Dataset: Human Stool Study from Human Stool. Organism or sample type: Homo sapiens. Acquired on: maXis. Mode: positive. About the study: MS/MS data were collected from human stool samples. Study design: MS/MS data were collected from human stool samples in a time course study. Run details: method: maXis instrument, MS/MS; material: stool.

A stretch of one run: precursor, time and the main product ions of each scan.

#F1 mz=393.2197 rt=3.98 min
m/z: 110.025,110.073,113.113,120.082,133.069,136.078,138.094,141.105,147.047,155.120,166.088,183.115,200.143,201.128,201.145,204.068,217.100,227.118
Abund: 985,878,770,4204,750,1140,2317,3137,1113,5874,4285,3289,10000,898,992,871,750,938

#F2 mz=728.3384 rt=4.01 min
m/z: 120.083,136.077,171.115,183.114,186.091,187.114,215.144,216.100,234.129,245.102,262.122,263.132,267.139,333.163,334.166,378.181,434.218,545.238
Abund: 6001,5933,7153,3467,3689,4556,7002,5420,5000,3799,10000,5068,3601,5933,3354,3645,4822,3423

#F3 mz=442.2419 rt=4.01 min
m/z: 120.083,136.078,165.057,173.134,182.084,185.168,187.093,187.146,197.101,199.184,213.162,215.086,215.141,227.177,229.159,230.159,233.168,440.230
Abund: 10000,2167,1276,1379,1874,2311,1166,2615,1252,2747,1259,1190,5508,1874,5420,1390,2207,1316

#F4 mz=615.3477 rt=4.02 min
m/z: 157.100,167.084,173.132,185.095,186.097,201.127,203.142,229.123,280.170,281.173,290.177,298.182,326.178,369.220,387.231,388.236,395.199,413.211
Abund: 4290,5679,2173,8521,918,8140,2856,1710,5415,928,1794,2651,898,1181,10000,3086,1736,1515

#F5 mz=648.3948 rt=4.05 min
m/z: 99.046,111.046,125.061,131.073,133.088,155.073,173.084,175.099,177.114,199.099,243.126,261.138,287.152,305.166,331.182,631.367,632.368,648.392
Abund: 1818,2251,1240,1558,10000,5776,2317,1212,4539,1605,1737,1406,1190,1689,1201,5083,1682,1166

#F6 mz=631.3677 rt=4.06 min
m/z: 99.046,111.047,125.062,129.057,131.073,133.088,137.062,155.074,173.085,174.090,175.099,177.116,199.101,221.141,239.154,243.129,261.138,629.325
Abund: 3318,3616,2328,2091,2583,10000,1831,6216,2324,1326,2130,6826,1923,1659,1715,1650,1274,1218

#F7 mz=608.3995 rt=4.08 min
m/z: 120.084,131.073,133.089,134.092,135.101,136.078,175.099,177.115,178.119,221.143,265.169,292.101,309.194,327.213,547.342,591.371,592.373,608.396
Abund: 732,495,10000,990,404,431,937,6245,495,1600,615,435,462,442,435,2039,652,581

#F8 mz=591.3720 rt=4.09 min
m/z: 120.085,123.046,130.069,133.089,134.092,136.078,159.090,175.100,177.116,180.107,201.129,215.142,221.141,229.158,268.132,279.133,305.194,589.286
Abund: 1245,585,567,10000,1344,1155,884,1176,4858,1248,667,688,939,791,581,684,578,598

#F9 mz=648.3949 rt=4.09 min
m/z: 99.046,111.049,133.088,155.073,166.090,173.086,177.115,180.104,200.107,201.128,215.144,229.161,245.120,279.181,311.171,340.168,631.367,632.378
Abund: 5894,3955,9521,7656,5391,4155,10000,8843,3979,3979,3904,4812,4585,3828,4509,4031,9116,4080

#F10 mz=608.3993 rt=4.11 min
m/z: 110.072,120.084,129.104,133.088,134.092,136.078,177.115,187.108,221.143,233.171,243.142,259.104,279.138,284.133,292.101,591.375,606.294,608.394
Abund: 1310,2267,1649,10000,1655,1489,8711,1283,1782,1204,1277,1177,1915,1230,2925,2993,1170,1290

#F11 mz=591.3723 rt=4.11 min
m/z: 110.073,129.107,133.089,136.079,156.078,173.132,177.116,180.102,186.091,215.142,223.155,233.097,263.109,263.153,274.165,279.136,330.163,589.233
Abund: 2844,2539,10000,3357,2488,2642,5400,5010,2539,3594,4719,2419,3237,2556,2676,3152,2676,2776

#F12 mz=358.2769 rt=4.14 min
m/z: 105.071,120.083,136.078,151.046,180.102,181.069,196.100,197.104,198.079,199.183,200.186,203.069,214.056,216.110,227.181,229.126,245.189,338.153
Abund: 1719,2788,1628,1638,1808,2288,2288,1758,1868,10000,2238,1708,2238,1528,2037,1569,6665,1678

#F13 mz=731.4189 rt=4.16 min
m/z: 110.076,120.085,129.104,136.079,173.086,173.137,177.117,213.161,215.142,219.153,225.131,249.164,300.158,313.162,389.235,728.329,729.403,731.420
Abund: 84,108,84,65,70,65,61,59,72,62,62,58,59,61,62,59,70,10000

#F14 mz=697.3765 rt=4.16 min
m/z: 697.378
Abund: 10000

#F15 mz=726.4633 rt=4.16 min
m/z: 101.062,129.104,133.089,134.090,136.077,145.090,156.081,175.101,177.116,189.113,201.127,221.143,231.107,233.143,277.164,419.140,709.441,726.454
Abund: 1135,1775,10000,1405,1913,2810,1075,1556,5430,1293,1069,1676,1220,2262,1135,1154,2316,1312

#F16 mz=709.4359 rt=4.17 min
m/z: 120.084,131.077,133.088,136.079,145.089,166.090,173.093,175.101,177.118,180.105,221.135,249.164,277.165,284.131,369.224,397.217,409.245,486.263
Abund: 3105,2471,4512,6479,2456,2751,3196,2500,5786,3372,2456,2588,3462,7529,3032,4304,2426,10000

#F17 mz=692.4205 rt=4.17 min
m/z: 99.046,111.047,133.089,137.063,155.073,173.084,175.098,177.115,199.100,239.153,243.128,261.138,287.154,305.165,349.191,675.394,676.394,692.421
Abund: 1647,2135,10000,1104,4656,1573,1169,6650,1893,1398,1186,1080,1544,1250,1104,5327,1731,1354

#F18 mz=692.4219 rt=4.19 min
m/z: 99.047,111.047,125.064,129.058,133.088,155.074,173.083,175.099,177.116,199.100,243.128,287.156,305.168,349.191,393.218,675.395,676.397,692.419
Abund: 2295,1458,1411,1318,10000,5459,1605,1292,5532,1337,1661,1257,1384,1221,1400,5127,2092,1720

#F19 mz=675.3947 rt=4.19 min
m/z: 99.046,111.048,120.083,129.057,133.088,134.090,137.063,155.073,173.085,175.100,177.115,180.107,205.104,219.127,221.142,239.152,243.130,673.355
Abund: 2100,2300,1074,1626,10000,1626,987,3196,2778,1348,3257,1065,1091,970,1113,1383,1218,5532

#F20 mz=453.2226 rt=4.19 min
m/z: 110.073,120.082,129.104,130.067,132.082,140.073,144.083,150.058,152.074,159.095,180.105,185.075,249.104,263.120,281.132,287.146,288.147,348.175
Abund: 2578,1276,1580,2573,1298,1259,1176,10000,2651,2297,2297,1547,1425,1617,3711,2462,1209,1381

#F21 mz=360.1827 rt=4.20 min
m/z: 103.057,110.074,120.085,126.096,129.104,136.082,140.070,163.093,180.104,183.081,199.184,201.110,242.135,245.189,258.159,273.078,297.130,358.178
Abund: 1259,1328,2510,1285,2693,1460,1136,1338,1110,1425,10000,1941,1224,4929,1154,1328,1189,1425

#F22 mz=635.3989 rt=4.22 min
m/z: 120.084,133.089,134.091,136.079,164.073,175.098,177.114,178.117,182.084,215.146,283.146,291.175,309.187,315.139,335.144,347.163,448.232,589.317
Abund: 1584,10000,992,1265,1696,941,3845,941,2512,959,1182,2312,3350,4753,1279,1042,987,1483

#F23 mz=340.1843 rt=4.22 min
m/z: 120.083,129.108,132.081,133.090,136.079,138.097,139.122,166.090,167.085,173.131,180.105,188.075,196.097,207.124,223.143,239.178,241.133,332.167
Abund: 7222,7563,8975,5811,5942,8931,4744,6582,5044,4829,8032,5557,10000,7949,5259,5981,6836,5044

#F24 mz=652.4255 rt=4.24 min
m/z: 120.083,133.089,136.077,164.072,166.091,177.115,180.103,182.084,183.088,221.142,307.168,331.167,343.173,344.181,345.182,347.171,485.259,635.398
Abund: 1780,8496,2124,5645,1895,6885,1665,8999,2483,2429,1848,3308,3010,10000,2406,2192,1573,3347

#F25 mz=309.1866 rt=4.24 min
m/z: 120.085,124.075,126.095,130.088,133.104,136.078,138.095,148.081,164.073,166.090,168.104,180.105,201.126,205.057,209.111,261.105,291.175,309.187
Abund: 2893,2734,3254,3313,2576,6270,10000,2576,6709,8940,5249,3374,2654,2455,3093,6646,4929,5747

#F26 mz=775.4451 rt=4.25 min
m/z: 133.087,177.111,182.082,244.136,450.229,773.429,775.446
Abund: 97,56,70,61,92,55,10000

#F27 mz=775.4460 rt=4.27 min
m/z: 133.088,136.078,157.136,164.074,180.104,182.083,188.071,200.142,227.105,229.160,263.147,278.119,387.231,473.238,635.253,641.197,772.388,775.447
Abund: 148,86,65,80,105,157,61,62,75,106,65,64,106,71,62,65,70,10000

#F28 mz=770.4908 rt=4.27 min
m/z: 133.089,134.093,145.092,164.075,177.115,178.118,180.105,182.085,215.132,221.142,265.170,277.171,321.192,355.136,387.230,753.469,767.412,770.483
Abund: 10000,1284,843,1205,5952,1240,783,853,1323,1616,1011,1175,764,803,848,2499,818,1105

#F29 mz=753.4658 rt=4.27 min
m/z: 129.102,133.089,147.119,175.091,177.115,180.104,182.086,187.146,215.143,221.143,227.108,245.075,306.170,334.166,350.150,364.180,405.201,407.174
Abund: 2151,10000,1747,4341,4932,1827,4556,2729,4302,2795,2366,1747,2688,2568,1976,2003,2097,1801

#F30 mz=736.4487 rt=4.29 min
m/z: 99.047,111.047,133.089,134.091,155.074,173.083,175.100,177.116,199.100,217.110,221.145,243.127,261.139,287.155,305.166,719.420,720.426,736.449
Abund: 1552,2233,10000,970,4407,1616,1429,5156,1315,1270,1609,1161,1270,1154,1045,3916,1583,2285

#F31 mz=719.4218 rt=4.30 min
m/z: 99.046,111.047,129.056,133.089,137.061,155.074,173.084,175.100,177.115,180.107,187.147,243.132,287.155,305.168,440.152,441.147,717.384,719.422
Abund: 2090,2303,1355,10000,1355,4204,2146,1246,5342,1371,941,1520,1801,1025,1206,977,1447,1455

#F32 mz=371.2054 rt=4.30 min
m/z: 99.046,120.083,133.089,166.090,180.104,188.074,195.155,200.073,215.075,228.071,261.134,287.151,305.164,331.180,347.175,349.194,369.190,371.202
Abund: 4702,6452,4307,3586,3346,8546,4393,5285,3705,6809,5866,3380,4273,6569,10000,7001,3311,3860

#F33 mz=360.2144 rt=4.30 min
m/z: 99.046,111.047,122.068,133.088,145.019,177.109,180.102,184.199,196.089,199.185,200.188,207.060,224.086,227.180,233.073,245.190,251.085,277.102
Abund: 2795,2312,2025,2214,1366,1542,2004,1401,1394,10000,1808,1317,1360,2123,4612,3062,1409,1654

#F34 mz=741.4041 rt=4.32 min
m/z: 129.105,133.087,136.081,159.092,171.117,180.103,181.053,187.148,199.091,215.144,283.183,303.159,317.143,358.225,397.184,398.188,484.286,741.404
Abund: 89,86,142,97,108,103,98,96,101,112,102,108,94,114,133,151,97,10000

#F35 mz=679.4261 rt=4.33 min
m/z: 133.089,177.116,229.154,343.172,344.174,345.180,510.235,511.240
Abund: 2822,1087,420,10000,2068,401,880,798

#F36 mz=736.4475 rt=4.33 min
m/z: 110.075,111.046,129.108,131.072,133.090,155.075,177.113,195.121,239.151,266.154,351.176,397.185,398.189,399.193,424.248,551.309,719.420,720.432
Abund: 1035,1078,909,928,3118,1508,1707,880,826,803,4895,10000,2976,1232,861,1097,1426,1793

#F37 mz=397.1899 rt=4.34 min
m/z: 91.057,117.073,118.069,130.068,131.076,144.084,146.100,162.095,164.075,190.093,191.094,235.113,351.182,352.183,353.184,397.186
Abund: 458,1292,3621,913,965,1387,1132,721,3728,10000,1897,469,9067,4419,539,1378

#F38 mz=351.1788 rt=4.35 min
m/z: 120.083,122.066,130.066,136.080,164.071,175.127,180.104,190.091,191.096,196.101,197.101,209.112,219.120,225.168,226.119,238.079,334.221,351.181
Abund: 1172,690,778,1691,1490,1721,742,1886,890,10000,1361,1072,719,854,719,695,1503,1037

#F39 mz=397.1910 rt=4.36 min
m/z: 117.073,118.069,130.068,131.076,144.084,146.100,162.095,164.075,190.092,191.094,235.112,351.182,352.182,353.184,397.186
Abund: 1252,3389,887,1114,1451,1063,753,3750,10000,2015,445,9609,4834,635,1543

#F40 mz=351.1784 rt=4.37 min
m/z: 110.069,118.071,120.082,130.068,137.077,137.085,159.090,162.094,166.090,177.113,180.105,190.089,196.101,222.097,228.079,241.115,295.211,349.249
Abund: 1458,1733,3157,2020,1458,1821,2781,1854,1412,1611,2229,3708,10000,1423,1434,1302,1578,1567

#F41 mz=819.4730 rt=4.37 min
m/z: 113.058,155.072,177.114,180.103,229.158,258.157,279.135,349.162,351.179,352.183,352.188,397.184,398.187,419.163,491.232,775.421,816.373,819.474
Abund: 139,199,136,134,208,158,142,140,379,191,192,1073,174,234,134,130,132,10000

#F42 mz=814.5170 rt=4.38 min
m/z: 127.080,133.089,145.088,155.074,159.074,168.110,177.115,180.106,190.085,221.145,233.142,351.178,397.184,398.189,419.167,421.173,425.186,814.509
Abund: 1871,10000,1859,1985,2085,1797,6255,5127,1759,2274,1683,2979,4333,1771,1747,2023,2035,3379

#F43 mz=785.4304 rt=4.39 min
m/z: 133.090,785.431
Abund: 60,10000

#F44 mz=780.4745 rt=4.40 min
m/z: 99.046,125.063,133.088,137.063,155.073,173.083,175.099,177.115,199.100,221.142,243.128,261.138,287.154,305.165,349.192,763.446,764.450,780.475
Abund: 1027,869,10000,981,3594,1442,915,5396,1103,1802,1375,1133,859,1251,1115,3447,1313,2686

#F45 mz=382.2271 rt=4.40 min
m/z: 99.047,111.046,120.082,122.067,125.061,129.058,131.072,133.088,144.081,155.073,173.087,177.113,178.089,180.104,182.122,195.122,238.056,238.112
Abund: 10000,7100,3962,3550,4463,3833,2834,6709,2747,4592,2096,2454,3779,5376,2291,2128,3723,4646

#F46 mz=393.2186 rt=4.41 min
m/z: 117.071,118.067,120.083,130.068,131.074,144.082,146.099,162.094,164.073,180.106,190.089,305.164,331.175,347.171,349.191,351.177,375.204,391.202
Abund: 677,1495,715,478,649,1069,763,639,1798,545,9634,490,649,566,649,10000,568,677

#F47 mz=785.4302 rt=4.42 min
m/z: 120.084,127.043,133.088,136.080,155.075,177.115,180.104,187.146,277.164,292.134,351.178,385.258,397.185,398.188,498.337,782.305,783.365,785.430
Abund: 58,55,112,63,66,103,146,55,58,70,61,100,92,62,55,68,75,10000

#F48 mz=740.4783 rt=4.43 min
m/z: 131.073,133.088,134.093,175.100,177.114,178.117,180.107,219.125,221.141,265.170,309.200,353.220,397.188,529.336,679.431,723.451,724.450,740.478
Abund: 1130,10000,836,1372,7646,847,924,624,2203,573,476,491,532,416,439,2085,452,1884

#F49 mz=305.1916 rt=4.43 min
m/z: 108.083,120.083,121.091,129.066,134.097,138.094,162.095,163.042,180.105,181.107,201.103,247.102,260.094
Abund: 512,764,1519,437,541,1500,1086,652,10000,1038,401,411,401

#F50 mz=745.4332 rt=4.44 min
m/z: 136.077,147.079,180.106,199.185,227.179,246.147,249.163,277.160,376.228,390.244,391.253,475.338,489.316,503.331,741.409,742.403,743.409,745.434
Abund: 320,299,227,295,660,374,329,315,183,939,135,131,158,228,229,537,422,10000

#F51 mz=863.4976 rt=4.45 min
m/z: 133.088,134.093,155.071,177.113,180.106,199.187,219.123,221.138,247.135,287.148,291.178,316.160,385.255,427.266,511.250,861.554,861.631,863.497
Abund: 212,73,54,80,83,56,62,79,86,69,55,54,56,73,63,55,58,10000

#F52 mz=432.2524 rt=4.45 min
m/z: 101.062,120.081,133.088,136.079,145.086,166.087,177.114,180.106,261.138,305.161,317.163,349.187,350.191,361.189,393.215,405.218,416.091,430.237
Abund: 2303,3381,5552,2556,2277,5273,3821,4102,3767,3716,3450,4768,2903,5151,10000,5728,3381,2622

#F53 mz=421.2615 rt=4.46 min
m/z: 108.081,120.084,132.078,133.087,136.078,145.085,146.063,166.126,168.103,177.113,180.107,188.074,196.095,205.098,237.076,277.162,295.166,421.256
Abund: 3960,5337,2345,10000,2345,3301,2289,8945,3484,4578,8608,3469,2373,2935,2472,5269,7598,2991

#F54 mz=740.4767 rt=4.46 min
m/z: 120.083,129.105,133.087,149.062,166.089,177.112,180.105,187.112,201.128,247.145,263.137,313.113,314.166,397.178,401.208,482.243,723.441,737.290
Abund: 3469,1411,10000,2549,1672,5151,2593,1786,1980,1696,1536,1604,1831,1581,2389,1627,1696,1877

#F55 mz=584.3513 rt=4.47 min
m/z: 120.083,129.106,136.078,157.138,180.103,187.110,188.114,213.125,229.158,253.171,296.151,407.273,441.185,488.345,568.302,571.291,572.299,582.234
Abund: 724,466,545,437,1936,10000,719,537,450,1087,529,458,512,665,883,2015,586,443

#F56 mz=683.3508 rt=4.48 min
m/z: 120.082,126.094,157.098,180.106,185.097,187.107,217.137,219.150,229.156,243.136,245.134,247.145,253.122,332.166,350.177,351.179,377.152,437.207
Abund: 5200,1653,1827,3457,3777,2391,5425,4333,3511,1858,3550,1766,4441,2217,10000,2224,2832,5840

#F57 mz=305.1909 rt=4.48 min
m/z: 108.083,120.084,121.090,124.077,138.092,148.077,162.094,166.089,167.098,180.104,181.107,245.167
Abund: 1085,1338,620,860,1777,401,773,507,552,10000,735,1241

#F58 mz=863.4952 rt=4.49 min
m/z: 120.083,136.078,159.092,180.103,187.148,221.140,229.158,435.139,458.236,474.238,552.246,554.216,861.151,861.308,861.397,861.651,861.895,863.496
Abund: 763,990,753,590,410,505,546,403,451,417,400,434,1407,692,1801,1329,1431,10000

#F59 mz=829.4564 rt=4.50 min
m/z: 133.087,177.113,829.458
Abund: 108,55,10000

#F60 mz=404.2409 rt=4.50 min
m/z: 99.046,100.053,111.046,113.065,122.067,125.061,129.059,132.080,133.088,144.080,155.074,166.092,173.085,175.101,177.115,180.105,189.109,206.084
Abund: 8550,4438,5527,2285,4487,2418,2406,3035,9141,3748,5986,2756,3713,2128,4619,10000,2406,2297
